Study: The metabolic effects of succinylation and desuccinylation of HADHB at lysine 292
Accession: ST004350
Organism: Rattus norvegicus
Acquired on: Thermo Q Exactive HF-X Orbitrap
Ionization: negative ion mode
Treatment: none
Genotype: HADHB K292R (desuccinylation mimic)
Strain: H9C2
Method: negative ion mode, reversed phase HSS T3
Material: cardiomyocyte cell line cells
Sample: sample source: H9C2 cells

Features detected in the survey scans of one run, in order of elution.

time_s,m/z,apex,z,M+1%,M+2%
251,887.8884,2.0e6,-,-,-
251,163.0392,1.7e6,-,-,-
252,246.0186,4.9e6,-,-,-
252,274.1041,2.9e6,-,-,-
252,238.0740,2.6e6,-,-,-
252,144.0441,2.3e6,-,-,-
252,162.8384,1.6e6,-,-,-
252,291.0846,1.5e6,-,-,-
252,142.0502,1.3e6,-,-,-
253,186.0160,2.3e6,-,-,-
253,351.0956,1.4e6,-,-,-
253,75.0078,1.2e6,-,-,-
254,270.0790,2.3e6,-,-,-
254,454.1097,1.9e6,-,-,-
254,124.0475,1.8e6,-,-,-
254,302.0222,1.6e6,-,-,-
254,547.9580,2.7e6,-,-,-
255,175.0964,2.2e6,-,-,-
256,542.1251,2.0e6,-,-,-
256,414.1321,1.5e6,-,-,-
256,244.9845,1.0e6,-,-,-
257,173.1170,4.0e6,-,-,-
257,276.9740,2.6e6,-,-,-
257,372.1479,7.7e5,-,-,-
257,427.0237,6.2e5,-,-,-
257,162.8928,6.0e5,-,-,-
257,136.8617,5.8e5,-,-,-
257,155.0703,4.2e6,-,-,-
257,562.0988,9.1e5,-,-,-
257,215.0918,6.7e5,-,-,-
257,239.1283,5.0e5,-,-,-
257,302.1434,4.9e5,-,-,-
257,108.9009,4.8e5,-,-,-
258,216.9279,1.2e6,-,-,-
258,172.1417,9.3e5,-,-,-
258,176.9350,8.2e5,-,-,-
258,141.0548,7.7e5,-,-,-
258,208.9301,7.2e5,-,-,-
258,197.0810,6.1e5,-,-,-
258,124.0063,5.8e5,-,-,-
258,125.0592,4.7e5,-,-,-
258,180.0659,4.6e5,-,-,-
259,277.0159,3.1e6,-,-,-
259,224.0272,2.6e6,-,-,-
259,94.9241,2.2e6,-,-,-
259,225.0249,1.6e6,-,-,-
259,225.0073,1.3e6,-,-,-
259,227.0921,1.2e6,-,-,-
259,301.0589,1.0e6,-,-,-
259,279.0104,1.0e6,-,-,-
259,197.0214,8.2e5,-,-,-
259,247.0610,7.0e5,-,-,-
259,98.0237,7.0e5,-,-,-
259,368.1053,6.7e5,-,-,-
259,155.0338,6.2e5,-,-,-
259,187.0605,4.1e5,-,-,-
259,252.4900,3.9e5,-,-,-
260,177.0398,5.5e5,-,-,-
260,152.0710,4.9e5,-,-,-
260,94.9892,3.5e5,-,-,-
260,101.0597,1.4e6,-,-,-
260,273.4746,4.7e5,-,-,-
260,144.0292,3.9e5,-,-,-
261,308.9571,1.3e6,-,-,-
261,182.9798,6.7e5,-,-,-
261,157.0130,5.2e5,-,-,-
262,243.0098,4.8e6,-,-,-
262,207.0222,1.2e6,-,-,-
262,134.9423,9.6e5,-,-,-
262,144.0655,7.8e5,-,-,-
262,146.9822,6.6e5,-,-,-
262,446.1945,5.7e5,-,-,-
262,126.0301,4.5e5,-,-,-
262,188.9505,4.4e5,-,-,-
262,139.0753,4.2e5,-,-,-
262,242.1758,4.1e5,-,-,-
263,95.0240,5.5e5,-,-,-
263,464.1521,4.6e5,-,-,-
263,231.9775,4.3e5,-,-,-
263,579.0244,4.2e5,-,-,-
263,257.2388,3.9e5,-,-,-
263,214.1448,4.4e6,1,12,-
263,186.1127,1.5e6,-,-,-
263,522.1577,8.9e5,-,-,-
263,191.0553,5.4e5,-,-,-
263,96.9759,5.2e5,-,-,-
263,83.0241,5.1e5,-,-,-
263,100.0030,4.4e5,-,-,-
263,234.1578,4.4e5,-,-,-
263,212.9270,3.9e5,-,-,-
263,126.0184,3.6e5,-,-,-
264,174.9457,4.8e5,-,-,-
264,375.1645,4.4e5,-,-,-
264,132.0292,4.2e5,-,-,-
264,168.0459,3.7e5,-,-,-
265,243.1239,8.3e5,-,-,-
265,192.9576,7.2e5,-,-,-
265,295.1181,6.4e5,-,-,-
265,165.0910,6.2e5,-,-,-
265,96.9210,5.8e5,-,-,-
265,153.0546,5.0e5,-,-,-
265,309.1007,4.6e5,-,-,-
265,156.0294,3.8e5,-,-,-
266,356.1265,2.3e6,-,-,-
266,195.0650,1.2e6,-,-,-
266,632.2837,7.2e5,-,-,-
266,149.0236,6.9e5,-,-,-
266,558.9007,6.3e5,-,-,-
266,153.0910,6.2e5,-,-,-
266,193.0498,5.1e5,-,-,-
266,242.0779,4.2e5,-,-,-
266,177.0549,3.8e6,1,14,93
266,166.0133,2.9e6,-,-,-
266,587.2867,1.5e6,-,-,-
266,179.0341,1.3e6,-,-,-
266,245.1387,6.7e5,-,-,-
266,195.1016,5.6e5,-,-,-
266,146.0239,5.0e5,-,-,-
266,265.1068,4.4e5,-,-,-
266,237.9994,4.4e5,-,-,-
267,133.0647,1.4e6,-,-,-
267,264.1272,9.0e5,-,-,-
267,168.1020,5.7e5,-,-,-
267,108.0443,5.7e5,-,-,-
267,279.2317,5.0e5,-,-,-
267,213.1854,4.5e5,-,-,-
268,506.6911,1.1e6,-,-,-
268,151.0612,1.1e6,-,-,-
268,243.0864,6.4e5,-,-,-
268,282.2516,5.8e5,-,-,-
268,109.0395,5.2e5,-,-,-
268,144.9909,4.6e5,-,-,-
268,529.9419,4.5e5,-,-,-
268,548.9574,4.4e5,-,-,-
268,183.0654,3.9e5,-,-,-
268,136.0334,3.7e5,-,-,-
268,155.1067,3.5e5,-,-,-
269,113.9879,7.6e5,-,-,-
269,196.0247,7.5e5,-,-,-
269,152.0018,7.0e5,-,-,-
269,156.0660,5.6e5,-,-,-
269,158.1258,5.1e5,-,-,-
269,208.9828,4.3e5,-,-,-
269,255.1226,1.7e6,-,-,-
269,183.9913,1.4e6,-,-,-
269,146.0448,1.3e6,-,-,-
269,179.0701,5.1e5,-,-,-
269,125.0592,4.4e5,-,-,-
269,196.8941,4.3e5,-,-,-
269,209.1179,4.0e5,-,-,-
270,207.1055,5.2e6,-,-,-
270,208.0065,2.1e6,-,-,-
270,158.9379,8.8e5,-,-,-
270,180.9889,5.9e5,-,-,-
270,176.0918,5.4e5,-,-,-
270,136.8906,4.7e5,-,-,-
270,299.0068,4.1e5,-,-,-
270,165.0309,3.9e5,-,-,-
271,171.0655,1.1e6,-,-,-
271,158.0895,9.3e5,-,-,-
271,96.9624,5.8e5,-,-,-
271,103.0025,4.3e5,-,-,-
272,297.4429,1.0e6,-,-,-
273,518.1081,2.5e6,-,-,-
273,140.0108,1.3e6,-,-,-
273,201.0243,8.9e5,-,-,-
273,251.0918,2.8e6,-,-,-
273,554.1301,2.2e6,-,-,-
273,282.9658,1.2e6,-,-,-
273,299.0521,1.2e6,-,-,-
273,98.9548,1.1e6,-,-,-
273,434.1304,8.7e5,-,-,-
273,102.0550,8.5e5,-,-,-
273,129.0374,8.4e5,-,-,-
273,114.0186,8.2e5,-,-,-
274,149.5202,2.5e6,-,-,-
274,150.4834,2.3e6,-,-,-
274,207.9598,1.9e6,-,-,-
274,108.0206,1.5e6,-,-,-
274,116.9326,1.0e6,-,-,-
274,157.0497,9.8e5,-,-,-
274,132.9906,9.0e5,-,-,-
275,224.0277,4.2e6,-,-,-
275,277.0155,2.6e6,-,-,-
275,524.9291,1.2e6,-,-,-
275,154.0133,1.0e6,-,-,-
275,225.0248,2.3e6,-,-,-
275,225.0072,2.2e6,-,-,-
275,130.0497,1.1e6,-,-,-
276,158.0895,7.6e5,-,-,-
277,299.0253,2.1e6,-,-,-
277,124.0394,1.1e6,-,-,-
277,122.0237,1.0e6,-,-,-
277,162.8383,8.7e5,-,-,-
278,225.0616,4.2e6,-,-,-
278,317.0144,2.6e6,-,-,-
278,244.9843,1.3e6,-,-,-
278,181.1224,8.3e5,-,-,-
278,115.0025,8.0e5,-,-,-
278,144.9907,6.4e5,-,-,-
278,139.0390,4.8e5,-,-,-
278,322.1658,1.1e6,-,-,-
278,140.0342,3.9e5,-,-,-
279,156.9900,1.9e6,-,-,-
279,269.1394,9.8e5,-,-,-
279,223.0955,8.0e5,-,-,-
279,98.0237,7.4e5,-,-,-
279,145.0607,6.0e5,-,-,-
279,207.0662,5.7e5,-,-,-
279,175.0966,4.7e5,-,-,-
280,168.1022,2.5e6,-,-,-
280,398.1278,1.5e6,1,25,-
280,208.9836,1.2e6,-,-,-
280,153.0545,6.9e5,-,-,-
280,156.0659,6.5e5,-,-,-
280,97.0648,5.5e5,-,-,-
280,130.0580,4.1e5,-,-,-
281,225.0890,5.6e5,-,-,-
281,215.0918,4.3e5,-,-,-
281,189.1127,4.8e6,-,-,-
281,302.1438,1.4e6,-,-,-
281,133.0647,1.2e6,-,-,-
281,229.0612,9.2e5,-,-,-
281,141.0548,8.2e5,-,-,-
281,505.9875,7.6e5,-,-,-
281,127.1119,7.0e5,-,-,-
281,172.0982,5.7e5,-,-,-
281,94.0287,5.2e5,-,-,-
281,329.0916,5.0e5,-,-,-
281,96.9549,4.4e5,-,-,-
281,100.0030,4.4e5,-,-,-
282,219.1059,2.5e6,-,-,-
282,431.0682,1.1e6,-,-,-
282,231.1235,9.1e5,-,-,-
282,347.0638,6.6e5,-,-,-
282,98.9728,5.9e5,-,-,-
282,271.1175,5.8e5,-,-,-
282,193.0844,5.7e5,-,-,-
282,259.1184,5.5e5,-,-,-
282,93.0335,5.0e5,-,-,-
282,316.9789,5.0e5,-,-,-
282,127.0502,3.7e5,-,-,-
282,227.1644,3.5e5,-,-,-
283,137.0345,4.9e6,-,-,-
283,253.1049,4.8e6,1,12,-
283,289.1008,3.8e6,1,24,-
283,255.1227,1.3e6,-,-,-
283,139.1117,9.0e5,-,-,-
283,369.0668,6.3e5,-,-,-
283,273.1338,6.1e5,-,-,-
283,391.0510,6.0e5,-,-,-
283,201.9564,5.8e5,-,-,-
283,207.0783,5.5e5,-,-,-
283,136.0334,4.3e5,-,-,-
283,117.0335,3.5e5,-,-,-
284,151.0387,2.3e6,-,-,-
284,199.1692,1.8e6,-,-,-
284,168.0296,1.5e6,-,-,-
284,169.0496,9.5e5,-,-,-
284,415.0932,8.0e5,-,-,-
284,245.1387,5.5e5,-,-,-
284,257.2386,5.1e5,-,-,-
284,251.1283,4.3e5,-,-,-
284,460.2115,3.6e5,-,-,-
284,295.1188,3.5e5,-,-,-
284,277.1075,2.2e6,1,12,-
284,229.1437,1.1e6,-,-,-
284,237.0774,3.7e5,-,-,-
285,96.9758,5.3e5,-,-,-
285,241.1073,4.6e5,-,-,-
285,144.0292,3.6e5,-,-,-
285,313.4578,3.5e5,-,-,-
285,154.0501,3.5e5,-,-,-
286,92.9269,3.3e6,-,-,-
286,116.9713,3.0e6,-,-,-
286,239.0912,6.9e5,-,-,-
286,124.0061,3.8e5,-,-,-
287,187.1335,2.8e6,-,-,-
287,180.0295,1.3e6,-,-,-
287,209.0663,5.6e5,-,-,-
287,143.9901,3.4e5,-,-,-
287,217.0023,4.4e6,-,-,-
287,232.9743,2.8e6,-,-,-
287,340.1220,2.7e6,1,18,-
287,198.0404,7.4e5,-,-,-
287,342.1477,6.0e5,-,-,-
287,121.0384,5.9e5,-,-,-
287,177.0916,4.8e5,-,-,-
287,254.9587,4.4e5,-,-,-
287,236.0777,4.4e5,-,-,-
287,301.2012,3.9e5,-,-,-
287,339.1442,3.7e5,-,-,-
288,279.1239,1.9e6,-,-,-
288,281.1392,8.0e5,-,-,-
288,245.0810,4.2e5,-,-,-
288,184.0609,3.9e5,-,-,-
289,236.1271,4.9e5,-,-,-
289,96.9209,3.4e5,-,-,-
290,285.0335,3.6e6,-,-,-
290,223.0823,9.1e5,-,-,-
290,193.0895,6.4e5,-,-,-
290,257.1390,5.1e5,-,-,-
290,96.9625,5.0e5,-,-,-
290,155.1066,4.4e5,-,-,-
290,171.0270,1.2e6,-,-,-
290,172.1418,1.0e6,-,-,-
290,159.0292,1.0e6,-,-,-
290,297.4431,7.3e5,-,-,-
290,702.2466,5.8e5,-,-,-
290,260.1049,5.3e5,-,-,-
291,365.1168,1.9e6,-,-,-
291,302.1067,1.4e6,-,-,-
291,184.1044,1.2e6,-,-,-
291,102.0186,8.6e5,-,-,-
291,98.9549,6.6e5,-,-,-
291,95.0240,6.2e5,-,-,-
291,131.0897,6.0e5,-,-,-
291,279.2319,5.6e5,-,-,-
291,155.0338,5.2e5,-,-,-
291,548.9574,5.0e5,-,-,-
291,170.0447,4.7e5,-,-,-
291,234.1579,4.4e5,-,-,-
291,159.8930,4.2e5,-,-,-
291,427.0239,4.2e5,-,-,-
292,178.9720,2.8e6,-,-,-
292,186.1657,2.1e6,-,-,-
292,269.2114,1.1e6,-,-,-
292,284.1342,1.0e6,-,-,-
292,192.9575,8.7e5,-,-,-
292,529.9485,7.8e5,-,-,-
292,361.0425,7.4e5,-,-,-
292,300.1071,7.0e5,-,-,-
292,299.0960,6.0e5,-,-,-
292,236.0950,5.2e5,-,-,-
292,287.1395,5.2e5,-,-,-
292,87.0109,5.1e5,-,-,-
292,181.0087,4.4e5,-,-,-
293,154.0913,2.2e6,-,-,-
293,193.0987,1.7e6,-,-,-
293,207.1412,8.0e5,-,-,-
293,207.0682,7.1e5,-,-,-
293,88.9869,6.3e5,-,-,-
293,197.0811,6.2e5,-,-,-
293,101.0194,5.3e5,-,-,-
293,304.1023,5.2e5,-,-,-
293,228.2045,4.3e5,-,-,-
293,201.0756,3.8e5,-,-,-
293,166.0133,2.9e6,-,-,-
293,261.9612,7.3e5,-,-,-
293,176.0918,6.4e5,-,-,-
293,130.0581,5.2e5,-,-,-
293,103.0025,4.8e5,-,-,-
293,323.0273,3.7e5,-,-,-
294,135.0441,5.0e6,1,9,-
294,278.1426,1.8e6,-,-,-
294,229.0496,5.3e5,-,-,-
294,83.0353,5.2e5,-,-,-
294,110.8979,5.0e5,-,-,-
294,241.1077,4.9e5,-,-,-
294,135.8939,4.7e5,-,-,-
294,240.0599,4.7e5,-,-,-
294,136.0394,4.6e5,-,-,-
294,136.0986,4.2e5,-,-,-
294,291.1229,4.0e5,-,-,-
295,213.1123,2.7e6,-,-,-
295,246.1700,2.5e6,-,-,-
295,315.2281,1.2e6,-,-,-
295,247.0972,8.0e5,-,-,-
295,269.1756,4.3e5,-,-,-
295,394.1322,4.3e5,-,-,-
296,147.0441,4.3e6,-,-,-
296,142.0193,1.5e6,-,-,-
296,274.2016,7.1e5,-,-,-
296,158.1257,5.8e5,-,-,-
296,108.0444,4.6e5,-,-,-
296,556.2295,7.4e5,-,-,-
296,298.1659,5.5e5,-,-,-
296,334.5752,4.6e5,-,-,-
296,529.9419,4.5e5,-,-,-
296,138.1337,4.5e5,-,-,-
296,173.0447,3.9e5,-,-,-
296,78.9607,3.9e5,-,-,-
296,402.0105,3.8e5,-,-,-
296,221.1180,3.4e5,-,-,-
297,316.9779,4.5e5,-,-,-
297,308.1632,4.3e5,-,-,-
297,80.9642,3.7e5,-,-,-
297,130.9561,3.5e5,-,-,-
298,253.1438,2.1e6,-,-,-
298,98.9729,6.2e5,-,-,-
298,178.0863,5.3e5,-,-,-
298,647.2748,5.0e5,-,-,-
298,156.8939,4.1e5,-,-,-
298,146.0237,3.9e5,-,-,-
299,118.9683,1.1e6,-,-,-
299,167.0704,6.8e5,-,-,-
299,231.1235,5.2e5,-,-,-
299,200.1367,4.5e5,-,-,-
299,616.2936,3.6e5,-,-,-
300,124.0064,3.7e5,-,-,-
